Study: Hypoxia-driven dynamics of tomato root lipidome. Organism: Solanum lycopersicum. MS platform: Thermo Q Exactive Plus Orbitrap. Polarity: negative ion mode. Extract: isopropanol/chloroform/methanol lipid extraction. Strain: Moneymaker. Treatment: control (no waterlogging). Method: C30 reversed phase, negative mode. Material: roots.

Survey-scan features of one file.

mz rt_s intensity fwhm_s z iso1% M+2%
551.1990 908 1.4e5 17 1 28 -
158.9675 908 1.0e5 16 - - -
180.9726 908 8.8e4 28 - - -
407.1689 908 8.2e4 18 - - -
731.4879 908 8.0e4 25 1 39 -
115.9596 908 7.0e4 28 - - -
113.9249 910 5.0e5 42 - - -
258.9009 910 4.0e5 16 - - -
226.9782 910 2.5e5 14 - - -
200.8583 910 2.3e5 15 - - -
342.8552 910 2.0e5 23 - - -
112.9879 910 1.4e5 40 - - -
160.9174 910 1.4e5 22 - - -
437.2059 910 1.1e5 17 1 42 -
199.8505 910 9.8e4 14 - - -
303.8987 910 8.6e4 15 1 26 -
261.9142 910 7.2e4 26 - - -
115.9153 910 7.0e4 28 - - -
115.8785 910 6.7e4 37 - - -
158.9087 910 6.5e4 37 - - -
343.8525 910 6.3e4 23 - - -
160.9345 910 6.0e4 19 - - -
193.9307 910 5.2e4 51 - - -
100.9245 911 2.9e5 66 - - -
597.1890 911 2.2e5 20 - - -
259.9007 911 1.0e5 14 - - -
158.9813 911 8.7e4 29 - - -
159.0395 911 7.4e4 28 - - -
340.8597 911 6.8e4 25 - - -
583.1368 911 6.0e4 14 1 47 -
158.9110 911 5.9e4 22 - - -
115.8797 911 5.7e4 25 - - -
629.1269 911 5.0e4 14 - - -
146.9224 913 3.0e5 96 - - -
643.1789 913 2.3e5 23 1 55 19
334.8551 913 5.8e4 16 - - -
155.0704 916 6.1e4 55 - - -
726.4988 916 5.7e4 11 1 72 -
812.5814 918 1.3e5 13 1 54 -
519.4055 918 7.1e4 10 1 36 -
612.5211 918 7.1e4 12 1 46 -
129.0181 920 1.6e5 35 - - -
216.8533 920 6.7e4 32 - - -
384.2629 920 6.6e4 44 - - -
876.4554 920 6.4e4 12 - - -
828.4490 920 5.4e4 9 1 34 -
773.5344 921 1.5e5 14 1 42 -
877.4537 921 1.1e5 16 1 62 23
770.5347 921 8.1e4 14 1 42 -
778.5606 924 1.4e5 12 1 47 13
136.8904 924 8.7e4 37 - - -
134.8935 925 3.1e5 34 - - -
567.3823 925 2.9e5 11 1 36 36
702.5087 925 1.4e5 23 1 38 -
954.6598 927 3.3e5 9 1 51 19
113.0239 927 1.5e5 11 - - -
766.5395 927 1.1e5 10 1 44 -
127.0388 927 9.4e4 23 - - -
736.4919 927 8.7e4 9 1 48 -
582.5104 927 6.5e4 12 1 52 -
158.9688 927 6.3e4 19 - - -
157.9000 927 5.8e4 34 - - -
761.5341 929 2.6e5 12 1 53 12
199.8504 929 8.9e4 12 - - -
303.8985 929 8.5e4 10 1 27 -
336.8559 929 7.8e4 8 - - -
937.6113 929 7.0e4 9 - - -
118.9315 929 6.7e4 13 - - -
158.9813 929 6.6e4 30 - - -
115.9152 929 5.7e4 16 - - -
111.0074 929 5.4e4 17 - - -
913.5354 930 6.3e4 8 - - -
159.0403 930 5.7e4 18 - - -
158.8921 930 5.6e4 22 - - -
411.3846 932 3.3e5 11 1 30 -
784.5501 932 5.2e4 12 - - -
523.3561 935 1.1e5 11 1 31 35
867.5460 935 7.8e4 10 1 49 -
146.9224 937 3.1e5 37 - - -
842.5922 937 2.2e5 13 1 59 16
551.1990 938 2.2e5 31 1 32 -
601.3436 940 3.8e5 11 1 38 69
788.5459 942 1.3e5 13 1 48 -
715.3369 942 1.0e5 11 1 34 61
112.9976 942 6.7e4 19 - - -
158.9899 942 5.6e4 58 - - -
863.5657 942 5.5e4 13 1 56 -
963.6267 943 4.6e5 11 1 66 16
407.1690 943 6.3e4 47 1 35 -
825.5741 944 3.7e5 11 1 42 15
112.9801 944 1.9e5 31 - - -
433.3690 944 7.1e4 61 1 32 -
115.9148 946 6.2e4 18 - - -
112.9447 948 1.7e5 16 - - -
127.0388 948 9.9e4 21 - - -
158.9810 948 8.0e4 27 - - -
299.9193 948 5.8e4 21 - - -
800.5452 949 6.6e4 10 - - -
158.8921 949 6.3e4 10 - - -
159.8929 953 1.3e5 51 - - -
173.9254 953 1.3e5 82 - - -
156.8939 954 1.1e5 52 - - -
598.1914 954 9.2e4 29 - - -
989.6424 956 2.4e5 11 1 69 19
113.0240 956 1.6e5 16 - - -
180.9726 956 1.2e5 166 - - -
583.1368 956 8.9e4 27 - - -
164.8945 956 8.1e4 50 - - -
673.4812 956 8.1e4 27 1 41 -
186.8873 956 6.8e4 53 - - -
158.9109 956 5.4e4 19 - - -
203.8832 956 5.0e4 51 - - -
812.5453 957 2.9e5 14 1 48 -
158.8922 957 6.6e4 19 - - -
189.8883 957 6.5e4 32 - - -
115.9406 957 5.1e4 24 - - -
118.9255 959 2.3e5 29 - - -
749.5343 959 2.0e5 13 1 47 -
690.5084 959 1.1e5 10 1 35 -
115.9606 959 6.9e4 18 - - -
145.0495 961 4.9e5 398 - - -
117.0179 961 2.4e5 475 - - -
216.8792 961 2.2e5 34 - - -
137.0233 961 2.1e5 21 - - -
136.8905 961 1.7e5 11 - - -
112.9805 961 1.6e5 49 - - -
336.8558 961 1.3e5 15 - - -
116.0340 961 1.1e5 257 - - -
160.9345 961 1.1e5 21 - - -
158.9678 961 9.9e4 61 - - -
188.8871 961 9.1e4 55 - - -
206.8827 961 9.0e4 32 - - -
112.9977 961 8.6e4 27 - - -
256.9062 961 8.0e4 10 - - -
161.8930 961 7.3e4 34 - - -
135.8936 961 6.4e4 13 - - -
204.8821 961 6.2e4 37 - - -
274.8962 961 5.6e4 10 - - -
116.9237 961 5.4e4 26 - - -
213.1128 961 5.3e4 11 - - -
116.9316 961 5.2e4 15 - - -
212.8490 961 5.1e4 18 - - -
116.8858 961 5.1e4 32 - - -
214.9089 961 5.0e4 18 - - -
134.8934 962 4.3e5 13 - - -
101.9323 962 4.3e5 30 1 9 -
200.8583 962 4.1e5 13 - - -
130.9278 962 2.4e5 24 - - -
220.8771 962 2.3e5 79 - - -
219.8783 962 2.3e5 79 - - -
190.8876 962 1.8e5 27 - - -
199.8505 962 1.7e5 15 - - -
160.9174 962 1.6e5 21 - - -
259.9007 962 1.6e5 11 - - -
213.9103 962 1.5e5 18 1 12 -
221.8784 962 1.5e5 34 - - -
118.9352 962 1.3e5 23 - - -
334.8549 962 8.9e4 13 - - -
228.9056 962 7.7e4 30 - - -
335.8560 962 6.9e4 10 - - -
257.9086 962 6.8e4 52 - - -
157.9000 962 6.2e4 19 - - -
338.8577 962 6.1e4 13 - - -
116.9687 962 5.5e4 23 - - -
176.9124 962 5.5e4 27 - - -
144.9796 962 5.2e4 24 - - -
114.9327 964 4.3e5 32 - - -
117.9178 964 4.0e5 29 - - -
142.9279 964 3.9e5 30 - - -
226.9782 964 3.8e5 27 - - -
145.9301 964 2.9e5 32 - - -
224.8799 964 1.5e5 32 - - -
218.8775 964 1.2e5 79 - - -
210.9160 964 1.1e5 16 - - -
332.8268 964 1.0e5 31 - - -
158.9814 964 9.8e4 19 - - -
115.9237 964 9.8e4 29 - - -
101.9400 964 9.7e4 27 - - -
158.9681 964 9.6e4 23 - - -
128.9273 964 9.6e4 24 - - -
101.9227 964 9.1e4 32 - - -
187.8881 964 9.1e4 56 - - -
333.8561 964 8.9e4 15 - - -
115.9157 964 8.1e4 16 - - -
159.0402 964 8.1e4 24 - - -
201.8585 964 8.0e4 15 - - -
330.8572 964 7.4e4 15 - - -
878.6287 964 5.8e4 11 - - -
322.7979 964 5.2e4 26 - - -
112.9881 965 1.9e5 127 - - -
102.9306 965 1.3e5 29 - - -
303.8986 965 1.3e5 19 1 30 -
148.9380 965 1.0e5 528 - - -
160.9901 965 6.9e4 27 - - -
183.8972 965 6.1e4 38 - - -
144.9283 965 6.0e4 15 - - -
190.9205 965 6.0e4 32 - - -
146.9380 965 5.9e4 26 - - -
792.5767 969 2.6e5 12 1 41 13
112.9809 969 1.6e5 10 - - -
